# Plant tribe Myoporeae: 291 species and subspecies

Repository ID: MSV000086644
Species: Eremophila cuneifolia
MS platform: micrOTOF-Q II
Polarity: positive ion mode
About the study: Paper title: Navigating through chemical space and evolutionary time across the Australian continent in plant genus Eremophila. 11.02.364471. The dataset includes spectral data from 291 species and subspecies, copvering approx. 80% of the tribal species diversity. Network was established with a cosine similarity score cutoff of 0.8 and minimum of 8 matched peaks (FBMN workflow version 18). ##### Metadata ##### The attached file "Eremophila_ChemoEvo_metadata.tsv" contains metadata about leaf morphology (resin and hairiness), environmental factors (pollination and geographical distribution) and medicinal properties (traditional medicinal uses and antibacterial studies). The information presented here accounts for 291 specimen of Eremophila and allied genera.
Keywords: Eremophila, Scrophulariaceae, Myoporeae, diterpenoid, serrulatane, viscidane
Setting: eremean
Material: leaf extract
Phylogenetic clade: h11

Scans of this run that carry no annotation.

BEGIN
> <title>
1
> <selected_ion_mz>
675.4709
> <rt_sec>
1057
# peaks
(255.214, 15)|(273.222, 35)|(301.216, 33)|(302.219, 12)|(303.233, 21)
(319.229, 12)|(603.440, 20)|(604.451, 14)|(621.450, 100)|(622.449, 47)
END

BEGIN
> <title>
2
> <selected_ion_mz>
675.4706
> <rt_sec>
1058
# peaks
(255.212, 19)|(273.222, 30)|(285.224, 13)|(301.215, 47)|(303.230, 26)
(319.227, 12)|(603.438, 20)|(621.450, 100)|(622.452, 54)|(623.458, 14)
END

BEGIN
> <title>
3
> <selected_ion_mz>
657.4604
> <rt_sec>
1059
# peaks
(255.211, 33)|(273.221, 74)|(274.221, 16)|(301.215, 47)|(604.436, 16)
(621.449, 100)|(622.453, 40)|(639.458, 56)|(639.546, 20)|(640.477, 21)
END

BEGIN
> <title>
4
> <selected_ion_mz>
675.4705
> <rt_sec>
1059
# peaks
(255.213, 14)|(273.221, 27)|(285.224, 9)|(301.214, 41)|(303.231, 17)
(319.222, 12)|(603.441, 19)|(604.445, 9)|(621.450, 100)|(622.454, 41)
END

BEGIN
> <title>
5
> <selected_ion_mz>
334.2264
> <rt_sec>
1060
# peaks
(105.069, 23)|(109.064, 14)|(109.102, 21)|(121.067, 13)|(121.099, 9)
(133.101, 100)|(134.103, 28)|(149.099, 33)|(150.097, 9)|(151.114, 12)
END

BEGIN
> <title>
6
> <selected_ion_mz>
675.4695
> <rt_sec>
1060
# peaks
(255.210, 17)|(257.226, 8)|(273.220, 25)|(285.220, 9)|(301.216, 40)
(303.231, 15)|(603.437, 16)|(604.442, 10)|(621.450, 100)|(622.453, 45)
END

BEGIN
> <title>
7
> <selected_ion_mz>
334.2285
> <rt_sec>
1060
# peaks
(91.054, 11)|(93.072, 12)|(105.070, 19)|(109.065, 19)|(109.100, 21)
(121.065, 9)|(121.103, 7)|(133.102, 100)|(149.095, 31)|(151.108, 10)
END

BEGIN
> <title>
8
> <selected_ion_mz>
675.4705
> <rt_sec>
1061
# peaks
(255.210, 14)|(257.225, 9)|(273.220, 27)|(285.219, 13)|(301.215, 43)
(303.230, 14)|(319.225, 10)|(603.438, 19)|(621.449, 100)|(622.451, 46)
END

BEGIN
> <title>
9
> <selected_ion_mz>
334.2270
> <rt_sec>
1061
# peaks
(91.052, 11)|(93.069, 13)|(105.067, 16)|(109.066, 14)|(109.102, 27)
(121.065, 11)|(121.100, 13)|(133.102, 100)|(134.104, 15)|(149.095, 46)
END

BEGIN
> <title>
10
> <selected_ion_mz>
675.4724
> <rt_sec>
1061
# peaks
(255.211, 18)|(257.225, 11)|(273.220, 24)|(301.216, 37)|(302.219, 10)
(303.230, 17)|(319.226, 10)|(603.437, 20)|(621.449, 100)|(622.453, 45)
END

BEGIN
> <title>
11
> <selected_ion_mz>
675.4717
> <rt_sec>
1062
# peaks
(255.211, 16)|(273.221, 29)|(285.220, 11)|(301.214, 39)|(302.219, 10)
(303.231, 16)|(319.229, 10)|(603.439, 17)|(621.451, 100)|(622.451, 46)
END

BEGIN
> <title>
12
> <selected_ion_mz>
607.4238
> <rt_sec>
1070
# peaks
(131.086, 10)|(145.103, 16)|(199.143, 13)|(215.143, 10)|(253.190, 10)
(271.061, 11)|(271.202, 11)|(273.216, 17)|(289.214, 11)|(607.430, 100)
END

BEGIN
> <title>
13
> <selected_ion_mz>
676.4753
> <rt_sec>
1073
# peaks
(255.210, 23)|(273.222, 34)|(301.222, 37)|(302.217, 11)|(303.232, 22)
(603.443, 25)|(604.433, 12)|(621.452, 100)|(622.455, 47)|(623.468, 11)
END

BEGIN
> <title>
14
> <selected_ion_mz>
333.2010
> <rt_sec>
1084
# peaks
(69.068, 24)|(83.085, 63)|(89.038, 7)|(105.069, 7)|(145.028, 19)
(177.053, 100)|(178.062, 10)|(185.143, 6)|(195.069, 6)|(315.188, 8)
END

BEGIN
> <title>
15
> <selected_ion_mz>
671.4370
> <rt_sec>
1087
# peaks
(271.204, 19)|(273.221, 25)|(299.201, 36)|(301.218, 31)|(315.196, 13)
(317.208, 19)|(617.417, 100)|(618.426, 59)|(635.425, 22)|(636.447, 13)
END

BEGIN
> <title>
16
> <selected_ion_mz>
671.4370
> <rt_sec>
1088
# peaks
(255.207, 21)|(271.203, 20)|(273.219, 16)|(283.201, 13)|(299.199, 34)
(301.215, 32)|(317.205, 21)|(617.421, 100)|(618.423, 41)|(635.423, 32)
END

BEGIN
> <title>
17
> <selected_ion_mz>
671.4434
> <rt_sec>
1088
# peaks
(271.206, 27)|(299.201, 44)|(301.218, 42)|(315.188, 20)|(317.209, 35)
(617.420, 100)|(618.429, 62)|(619.451, 20)|(635.427, 32)|(636.443, 27)
END

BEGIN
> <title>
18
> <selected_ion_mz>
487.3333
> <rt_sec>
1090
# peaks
(95.085, 10)|(105.069, 10)|(123.129, 15)|(133.101, 100)|(134.111, 10)
(135.119, 36)|(136.122, 12)|(145.098, 16)|(151.110, 23)|(273.227, 11)
END

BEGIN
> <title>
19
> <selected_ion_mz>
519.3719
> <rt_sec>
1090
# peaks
(95.079, 8)|(105.070, 9)|(131.084, 8)|(145.102, 18)|(159.113, 14)
(173.153, 8)|(201.165, 100)|(202.165, 14)|(273.218, 9)|(315.191, 12)
END

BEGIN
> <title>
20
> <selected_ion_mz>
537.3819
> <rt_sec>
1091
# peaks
(109.100, 6)|(143.089, 6)|(145.103, 17)|(159.115, 7)|(201.163, 100)
(202.169, 11)|(255.226, 6)|(273.215, 10)|(301.208, 5)|(519.424, 5)
END

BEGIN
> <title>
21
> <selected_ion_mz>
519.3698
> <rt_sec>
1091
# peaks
(105.069, 16)|(109.119, 9)|(131.084, 16)|(145.105, 13)|(159.120, 12)
(173.138, 11)|(201.163, 100)|(202.169, 19)|(301.221, 9)|(315.190, 15)
END

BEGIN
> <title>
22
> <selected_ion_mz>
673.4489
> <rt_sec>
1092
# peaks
(255.207, 28)|(273.219, 43)|(299.196, 21)|(301.215, 69)|(302.223, 18)
(319.228, 25)|(617.423, 22)|(619.432, 100)|(620.436, 37)|(621.454, 20)
END

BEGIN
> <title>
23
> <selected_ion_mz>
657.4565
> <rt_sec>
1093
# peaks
(127.110, 13)|(255.212, 11)|(273.218, 30)|(274.222, 11)|(285.221, 13)
(301.212, 15)|(619.441, 16)|(639.467, 100)|(640.462, 64)|(641.466, 18)
END

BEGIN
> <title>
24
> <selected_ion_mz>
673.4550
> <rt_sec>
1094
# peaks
(131.087, 10)|(255.211, 24)|(273.222, 55)|(274.225, 13)|(301.217, 58)
(302.222, 11)|(319.226, 19)|(619.434, 100)|(620.435, 43)|(621.440, 13)
END

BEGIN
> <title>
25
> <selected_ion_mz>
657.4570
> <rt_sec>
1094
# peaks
(127.108, 13)|(255.209, 22)|(273.220, 39)|(301.221, 21)|(619.440, 19)
(620.458, 26)|(638.443, 12)|(639.459, 100)|(640.465, 49)|(657.461, 23)
END

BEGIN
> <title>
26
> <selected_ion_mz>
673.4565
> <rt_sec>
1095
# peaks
(145.102, 7)|(255.210, 24)|(273.221, 49)|(274.225, 11)|(301.214, 48)
(302.216, 13)|(319.227, 18)|(619.435, 100)|(620.441, 46)|(621.445, 10)
END

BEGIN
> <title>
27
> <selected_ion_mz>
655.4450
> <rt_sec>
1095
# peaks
(255.205, 51)|(273.220, 89)|(301.216, 54)|(319.222, 26)|(619.434, 64)
(620.435, 39)|(637.527, 18)|(639.458, 100)|(640.463, 38)|(655.454, 64)
END

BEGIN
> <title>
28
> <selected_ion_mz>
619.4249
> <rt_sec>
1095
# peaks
(109.101, 11)|(131.084, 16)|(143.082, 15)|(145.101, 21)|(157.104, 13)
(199.149, 12)|(255.203, 14)|(273.219, 25)|(301.211, 18)|(619.432, 100)
END

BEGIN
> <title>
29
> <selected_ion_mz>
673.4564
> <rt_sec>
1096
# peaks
(131.085, 8)|(255.211, 28)|(273.220, 52)|(274.224, 10)|(301.215, 55)
(302.219, 10)|(319.227, 18)|(619.434, 100)|(620.437, 46)|(621.441, 7)
END

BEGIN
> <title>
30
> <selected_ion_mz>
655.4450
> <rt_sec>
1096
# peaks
(131.084, 27)|(255.212, 60)|(273.219, 94)|(301.213, 78)|(619.437, 78)
(620.438, 32)|(637.452, 42)|(638.448, 33)|(639.462, 100)|(640.461, 26)
END

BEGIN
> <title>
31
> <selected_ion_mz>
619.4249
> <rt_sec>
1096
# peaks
(131.085, 57)|(145.104, 59)|(171.113, 43)|(189.090, 31)|(199.148, 33)
(213.162, 24)|(255.209, 56)|(256.202, 22)|(273.221, 100)|(301.214, 48)
END

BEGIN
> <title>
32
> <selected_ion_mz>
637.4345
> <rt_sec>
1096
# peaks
(131.084, 24)|(145.102, 35)|(171.116, 17)|(255.212, 50)|(273.218, 80)
(274.221, 30)|(301.217, 50)|(619.435, 100)|(620.429, 44)|(637.442, 37)
END

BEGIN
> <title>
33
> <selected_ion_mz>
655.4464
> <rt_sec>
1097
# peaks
(131.085, 23)|(255.209, 62)|(273.219, 100)|(274.223, 26)|(301.216, 56)
(619.431, 89)|(620.436, 52)|(637.447, 57)|(638.442, 33)|(639.455, 79)
END

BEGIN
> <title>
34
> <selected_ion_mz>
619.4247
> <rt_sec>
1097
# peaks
(113.094, 10)|(128.115, 7)|(131.089, 18)|(145.103, 13)|(159.111, 8)
(199.155, 10)|(255.210, 24)|(273.221, 33)|(301.221, 11)|(619.429, 100)
END

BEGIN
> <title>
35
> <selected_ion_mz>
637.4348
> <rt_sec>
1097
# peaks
(131.086, 16)|(145.102, 25)|(199.149, 15)|(255.210, 50)|(273.221, 77)
(274.223, 19)|(301.215, 56)|(619.434, 100)|(620.433, 46)|(637.437, 54)
END

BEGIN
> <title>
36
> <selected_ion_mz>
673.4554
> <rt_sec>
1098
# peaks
(131.085, 8)|(145.102, 8)|(255.212, 26)|(273.222, 52)|(274.224, 10)
(301.216, 53)|(302.217, 10)|(319.226, 17)|(619.435, 100)|(620.438, 45)
END

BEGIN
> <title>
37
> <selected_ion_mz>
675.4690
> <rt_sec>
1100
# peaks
(255.209, 26)|(273.221, 80)|(274.225, 23)|(301.216, 100)|(302.219, 33)
(319.227, 51)|(320.227, 15)|(619.433, 76)|(620.438, 78)|(621.440, 17)
END

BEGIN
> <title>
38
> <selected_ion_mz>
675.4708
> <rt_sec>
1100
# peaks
(255.211, 32)|(273.222, 71)|(274.226, 19)|(301.215, 100)|(302.217, 25)
(319.226, 44)|(320.232, 13)|(619.435, 54)|(620.434, 59)|(621.441, 15)
END

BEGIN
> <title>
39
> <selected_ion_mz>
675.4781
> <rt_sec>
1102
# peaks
(255.212, 24)|(273.222, 60)|(274.224, 23)|(301.217, 100)|(302.218, 31)
(319.227, 47)|(320.226, 15)|(619.435, 37)|(620.436, 53)|(621.439, 13)
END

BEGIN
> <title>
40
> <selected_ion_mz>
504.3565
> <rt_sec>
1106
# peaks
(109.101, 77)|(127.111, 15)|(131.090, 11)|(133.103, 34)|(151.112, 100)
(187.151, 8)|(255.207, 12)|(273.227, 24)|(301.223, 13)|(319.222, 9)
END

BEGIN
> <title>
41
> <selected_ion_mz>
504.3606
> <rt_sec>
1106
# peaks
(107.089, 9)|(109.101, 50)|(123.119, 10)|(131.084, 10)|(133.101, 37)
(151.112, 100)|(152.115, 14)|(199.152, 8)|(255.216, 10)|(273.222, 18)
END

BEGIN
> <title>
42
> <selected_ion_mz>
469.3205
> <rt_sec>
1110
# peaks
(105.069, 15)|(109.099, 5)|(133.101, 100)|(134.104, 9)|(135.116, 11)
(145.104, 9)|(199.163, 6)|(215.162, 6)|(233.157, 5)|(255.215, 7)
END

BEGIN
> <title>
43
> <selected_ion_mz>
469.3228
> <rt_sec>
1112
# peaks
(93.069, 11)|(105.071, 20)|(109.100, 9)|(133.102, 100)|(134.106, 10)
(135.116, 12)|(149.063, 8)|(151.110, 10)|(187.148, 12)|(299.205, 9)
END

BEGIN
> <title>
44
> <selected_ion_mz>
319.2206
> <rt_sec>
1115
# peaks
(91.052, 19)|(95.084, 24)|(105.069, 100)|(131.086, 56)|(133.104, 32)
(143.087, 41)|(145.101, 43)|(159.115, 23)|(171.117, 23)|(187.148, 35)
END

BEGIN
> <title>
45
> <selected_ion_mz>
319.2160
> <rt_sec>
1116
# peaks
(69.069, 36)|(91.055, 21)|(105.069, 100)|(131.085, 52)|(143.085, 59)
(145.103, 54)|(157.103, 23)|(171.114, 25)|(187.149, 36)|(199.145, 30)
END

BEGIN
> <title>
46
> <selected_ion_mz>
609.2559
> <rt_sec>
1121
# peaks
(81.063, 44)|(257.224, 35)|(270.162, 51)|(273.224, 100)|(283.219, 54)
(289.209, 35)|(301.213, 42)|(355.317, 39)|(458.223, 37)|(607.458, 52)
END

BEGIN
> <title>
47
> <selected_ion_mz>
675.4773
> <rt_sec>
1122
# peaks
(255.205, 15)|(273.221, 71)|(274.220, 29)|(301.217, 100)|(302.217, 33)
(303.237, 18)|(319.231, 67)|(320.238, 15)|(619.446, 18)|(620.431, 21)
END

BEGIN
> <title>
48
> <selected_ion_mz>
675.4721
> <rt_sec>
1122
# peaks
(255.210, 18)|(273.223, 62)|(274.221, 13)|(301.216, 100)|(302.222, 22)
(303.230, 16)|(319.229, 54)|(320.232, 20)|(323.225, 8)|(620.431, 11)
END

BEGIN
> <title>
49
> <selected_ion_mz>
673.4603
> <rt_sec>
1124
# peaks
(255.211, 35)|(273.220, 94)|(274.222, 38)|(299.201, 14)|(301.216, 100)
(302.223, 14)|(319.229, 55)|(320.224, 17)|(619.438, 26)|(620.432, 20)
END

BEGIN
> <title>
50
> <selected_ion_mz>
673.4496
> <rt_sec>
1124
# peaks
(145.101, 13)|(255.210, 39)|(273.222, 88)|(274.227, 23)|(299.197, 17)
(301.215, 100)|(302.218, 27)|(319.227, 62)|(320.226, 14)|(619.437, 26)
END

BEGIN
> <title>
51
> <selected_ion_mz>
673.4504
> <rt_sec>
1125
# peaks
(145.100, 12)|(255.211, 38)|(256.218, 11)|(273.222, 70)|(274.227, 13)
(301.214, 100)|(302.220, 15)|(319.226, 42)|(619.422, 10)|(620.441, 10)
END

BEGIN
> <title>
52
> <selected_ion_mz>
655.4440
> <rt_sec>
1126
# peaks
(131.087, 11)|(145.100, 15)|(255.210, 28)|(273.222, 65)|(274.221, 12)
(301.217, 42)|(319.226, 18)|(637.444, 62)|(638.449, 34)|(655.453, 100)
END

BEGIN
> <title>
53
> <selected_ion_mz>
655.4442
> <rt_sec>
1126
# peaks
(131.083, 17)|(145.103, 17)|(255.211, 44)|(273.220, 100)|(274.223, 19)
(301.214, 66)|(319.226, 27)|(637.443, 94)|(638.443, 52)|(639.445, 15)
END

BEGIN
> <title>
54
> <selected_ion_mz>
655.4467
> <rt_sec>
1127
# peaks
(145.102, 10)|(255.211, 31)|(273.223, 61)|(274.226, 12)|(301.217, 40)
(319.226, 22)|(637.447, 67)|(638.448, 29)|(639.453, 11)|(655.451, 100)
END

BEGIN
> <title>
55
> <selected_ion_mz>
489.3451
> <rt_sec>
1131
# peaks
(95.048, 6)|(105.069, 10)|(133.100, 100)|(134.109, 13)|(135.120, 12)
(149.060, 11)|(177.087, 6)|(178.201, 8)|(185.113, 7)|(257.224, 6)
END

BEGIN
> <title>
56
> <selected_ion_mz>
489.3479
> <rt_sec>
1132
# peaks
(59.049, 9)|(81.070, 5)|(93.068, 5)|(105.069, 15)|(133.102, 100)
(134.105, 13)|(149.060, 7)|(151.111, 7)|(191.102, 5)|(257.225, 7)
END

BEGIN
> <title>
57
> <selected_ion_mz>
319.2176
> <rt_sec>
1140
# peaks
(91.056, 30)|(105.070, 100)|(131.086, 68)|(143.083, 40)|(145.102, 63)
(157.099, 29)|(159.116, 37)|(171.118, 36)|(187.147, 73)|(199.148, 32)
END

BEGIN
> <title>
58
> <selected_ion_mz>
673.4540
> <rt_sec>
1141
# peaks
(131.085, 6)|(145.102, 7)|(255.210, 21)|(256.212, 6)|(273.221, 74)
(274.223, 17)|(301.216, 100)|(302.219, 21)|(319.225, 62)|(320.232, 15)
END

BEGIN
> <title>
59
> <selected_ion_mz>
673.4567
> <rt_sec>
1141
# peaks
(131.085, 7)|(145.100, 4)|(255.210, 22)|(256.212, 5)|(273.222, 64)
(274.226, 13)|(301.215, 100)|(302.218, 20)|(319.226, 66)|(320.230, 15)
END

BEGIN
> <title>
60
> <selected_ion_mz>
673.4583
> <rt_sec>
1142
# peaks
(145.101, 5)|(245.152, 5)|(255.212, 26)|(256.216, 6)|(273.221, 68)
(274.225, 15)|(301.217, 100)|(302.218, 26)|(319.228, 58)|(320.226, 12)
END
